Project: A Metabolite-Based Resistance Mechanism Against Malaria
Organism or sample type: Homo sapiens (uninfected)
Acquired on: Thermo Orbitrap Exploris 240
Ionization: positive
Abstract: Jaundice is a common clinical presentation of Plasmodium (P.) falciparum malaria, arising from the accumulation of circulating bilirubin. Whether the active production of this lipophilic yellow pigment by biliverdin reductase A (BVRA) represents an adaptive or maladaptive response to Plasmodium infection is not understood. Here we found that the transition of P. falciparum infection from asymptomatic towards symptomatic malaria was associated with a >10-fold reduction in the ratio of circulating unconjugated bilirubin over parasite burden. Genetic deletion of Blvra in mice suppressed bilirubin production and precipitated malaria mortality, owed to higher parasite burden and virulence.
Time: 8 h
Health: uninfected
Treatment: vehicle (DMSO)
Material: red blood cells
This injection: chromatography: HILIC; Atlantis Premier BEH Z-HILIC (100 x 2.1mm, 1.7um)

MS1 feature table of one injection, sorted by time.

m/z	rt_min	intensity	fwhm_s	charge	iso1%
838.831	16.98	8.8e4	8	-	-
838.943	16.98	8.4e4	5	-	-
832.558	16.98	8.0e4	14	-	-
846.364	16.98	5.3e4	8	-	-
897.050	16.98	5.1e4	7	-	-
143.997	16.98	4.9e4	45	-	-
798.631	17.00	1.3e5	5	-	-
759.702	17.00	1.3e5	6	-	-
844.386	17.00	9.3e4	6	-	-
889.881	17.00	7.9e4	25	-	-
841.278	17.01	5.4e5	35	-	-
893.589	17.01	1.0e5	6	-	-
723.383	17.01	9.9e4	22	-	-
759.150	17.01	7.8e4	18	-	-
798.790	17.01	6.2e4	17	-	-
847.276	17.01	5.4e4	14	-	-
805.422	17.01	4.5e4	7	-	-
759.251	17.03	2.7e5	6	-	-
893.412	17.03	1.8e5	11	-	-
843.332	17.03	1.1e5	13	-	-
796.315	17.03	8.5e4	30	-	-
844.220	17.03	8.4e4	7	1	45
800.209	17.03	7.2e4	13	-	-
721.240	17.03	6.7e4	8	-	-
891.409	17.03	6.5e4	16	-	-
186.986	17.03	5.2e4	47	-	-
840.332	17.03	5.0e4	4	-	-
139.988	17.03	5.0e4	58	-	-
798.738	17.03	4.5e4	7	-	-
759.452	17.05	3.0e5	17	-	-
723.336	17.05	1.3e5	14	-	-
794.839	17.05	6.1e4	10	-	-
845.161	17.05	5.6e4	7	-	-
796.473	17.05	5.3e4	17	-	-
845.276	17.05	5.1e4	7	2	155
890.706	17.06	4.4e5	32	-	-
797.211	17.06	3.2e5	20	-	-
890.882	17.06	3.0e5	33	-	-
759.302	17.06	2.3e5	24	-	-
891.000	17.06	2.2e5	32	-	-
893.529	17.06	1.5e5	16	1	51
843.389	17.06	1.1e5	27	-	-
842.276	17.06	1.1e5	17	-	-
796.264	17.06	1.0e5	15	-	-
840.500	17.06	9.9e4	22	-	-
757.552	17.06	8.5e4	7	-	-
796.157	17.06	7.5e4	7	-	-
838.050	17.06	6.5e4	19	-	-
891.646	17.06	5.9e4	9	-	-
846.551	17.06	5.8e4	11	3	185
891.823	17.06	5.1e4	12	-	-
843.668	17.08	2.7e5	19	-	-
798.001	17.08	7.7e4	16	-	-
846.718	17.08	6.8e4	7	-	-
721.144	17.08	6.1e4	15	-	-
796.736	17.08	5.5e4	22	-	-
428.036	17.08	5.3e4	44	-	-
839.166	17.08	4.9e4	12	-	-
799.158	17.09	3.2e5	5	-	-
759.502	17.09	2.6e5	23	-	-
890.529	17.09	2.5e5	22	-	-
756.550	17.09	6.3e4	9	-	-
841.999	17.09	5.8e4	22	-	-
796.524	17.09	5.2e4	8	-	-
184.073	17.09	4.7e4	40	-	-
893.821	17.09	4.4e4	7	-	-
844.552	17.11	1.0e5	27	-	-
802.366	17.11	9.2e4	11	-	-
802.208	17.11	9.2e4	22	-	-
842.108	17.11	7.7e4	6	-	-
843.277	17.11	6.8e4	7	-	-
798.894	17.11	6.0e4	13	-	-
800.631	17.11	5.8e4	14	-	-
841.389	17.12	5.3e5	26	1	12
841.167	17.12	4.2e5	28	-	-
843.779	17.12	2.9e5	20	-	-
841.055	17.12	1.7e5	21	1	45
798.368	17.12	1.0e5	15	-	-
892.000	17.12	9.2e4	7	-	-
714.475	17.12	7.7e4	19	-	-
840.945	17.12	6.7e4	5	-	-
890.765	17.14	4.6e5	37	-	-
759.352	17.14	2.5e5	10	-	-
890.470	17.14	1.8e5	20	-	-
844.165	17.14	9.0e4	21	3	121
889.824	17.14	8.7e4	7	-	-
843.000	17.14	8.5e4	14	-	-
844.441	17.14	8.2e4	27	3	146
889.938	17.14	7.0e4	7	-	-
845.440	17.14	6.0e4	13	-	-
846.605	17.14	5.6e4	7	3	158
799.841	17.14	5.4e4	12	-	-
849.830	17.14	5.2e4	9	3	106
859.566	17.14	5.0e4	6	-	-
852.765	17.14	4.7e4	10	-	-
848.828	17.14	4.6e4	7	-	-
841.222	17.15	5.4e5	25	-	-
799.317	17.15	3.7e5	23	-	-
797.317	17.15	2.3e5	5	-	-
759.602	17.15	2.1e5	11	-	-
151.096	17.15	1.3e5	408	-	-
844.718	17.15	1.0e5	7	-	-
721.335	17.15	7.8e4	6	-	-
894.114	17.15	7.2e4	33	-	-
799.946	17.15	7.2e4	27	-	-
894.172	17.15	7.1e4	21	-	-
795.419	17.15	5.7e4	25	-	-
802.419	17.15	4.9e4	17	-	-
217.104	17.15	4.6e4	33	-	-
168.123	17.15	4.4e4	46	-	-
832.414	17.17	9.7e4	26	-	-
841.834	17.17	7.9e4	11	-	-
801.525	17.17	6.7e4	10	-	-
721.383	17.17	6.6e4	8	-	-
761.399	17.17	6.6e4	10	-	-
760.400	17.17	6.0e4	14	-	-
894.584	17.17	4.8e4	15	-	-
129.102	17.17	4.5e4	50	-	-
797.159	17.19	4.0e5	27	-	-
890.647	17.19	3.8e5	25	-	-
757.301	17.19	2.4e5	6	-	-
893.294	17.19	2.0e5	4	-	-
757.351	17.19	1.9e5	13	-	-
892.999	17.19	1.4e5	9	-	-
796.790	17.19	1.1e5	20	-	-
800.104	17.19	9.9e4	15	-	-
844.056	17.19	6.8e4	13	-	-
893.938	17.19	6.6e4	20	-	-
721.478	17.19	6.5e4	8	-	-
843.056	17.19	6.4e4	20	-	-
891.526	17.19	6.0e4	24	-	-
846.997	17.19	5.8e4	31	-	-
130.086	17.19	5.5e4	70	-	-
140.996	17.19	5.1e4	43	-	-
896.407	17.19	4.9e4	12	-	-
797.053	17.20	4.0e5	28	-	-
130.159	17.20	3.8e5	233	-	-
797.265	17.20	3.7e5	10	-	-
841.612	17.20	2.2e5	23	-	-
893.235	17.20	1.6e5	20	1	49
797.370	17.20	1.5e5	36	-	-
797.948	17.20	9.2e4	8	1	67
714.892	17.20	8.9e4	19	-	-
723.526	17.20	8.6e4	14	-	-
845.863	17.20	7.9e4	28	-	-
840.275	17.20	7.7e4	20	-	-
893.879	17.20	7.4e4	18	-	-
802.155	17.20	7.2e4	10	-	-
721.239	17.20	6.2e4	7	-	-
896.758	17.20	5.9e4	23	-	-
892.058	17.20	4.5e4	12	-	-
890.824	17.22	3.6e5	34	-	-
890.588	17.22	2.6e5	19	-	-
799.528	17.22	1.9e5	17	-	-
757.451	17.22	1.5e5	30	-	-
896.523	17.22	1.2e5	23	-	-
757.501	17.22	1.2e5	13	-	-
891.236	17.22	8.9e4	16	-	-
845.965	17.22	8.0e4	32	-	-
798.684	17.22	7.4e4	13	-	-
721.192	17.22	7.2e4	10	-	-
769.150	17.22	7.1e4	11	-	-
798.738	17.22	6.7e4	19	-	-
799.893	17.22	5.8e4	9	-	-
845.773	17.22	4.8e4	13	2	140
769.242	17.22	4.3e4	15	-	-
796.895	17.23	2.6e5	28	-	-
799.053	17.23	1.4e5	25	-	-
714.725	17.23	1.3e5	12	-	-
759.201	17.23	1.3e5	12	1	47
90.091	17.23	1.3e5	504	-	-
896.137	17.23	1.1e5	6	-	-
846.663	17.23	1.0e5	20	-	-
889.761	17.23	9.8e4	15	-	-
780.065	17.23	7.3e4	22	-	-
897.054	17.23	7.0e4	13	-	-
850.333	17.23	6.9e4	29	-	-
896.058	17.23	6.8e4	7	-	-
893.761	17.23	6.7e4	20	-	-
840.554	17.23	6.6e4	16	-	-
838.998	17.23	6.1e4	13	-	-
802.259	17.23	6.1e4	12	-	-
845.831	17.23	5.9e4	18	-	-
173.078	17.23	4.6e4	42	-	-
837.999	17.23	4.3e4	10	-	-
841.334	17.25	5.3e5	37	-	-
799.106	17.25	2.1e5	9	-	-
893.059	17.25	1.7e5	8	-	-
797.422	17.25	1.5e5	28	-	-
893.117	17.25	1.4e5	19	-	-
779.244	17.25	1.1e5	16	-	-
798.474	17.25	1.1e5	12	-	-
896.369	17.25	9.5e4	12	-	-
832.200	17.25	9.4e4	17	-	-
842.164	17.25	8.4e4	21	-	-
780.155	17.25	8.3e4	11	-	-
846.721	17.25	7.9e4	7	2	74
844.111	17.25	7.7e4	14	-	-
892.587	17.25	6.3e4	20	-	-
832.271	17.25	5.9e4	15	-	-
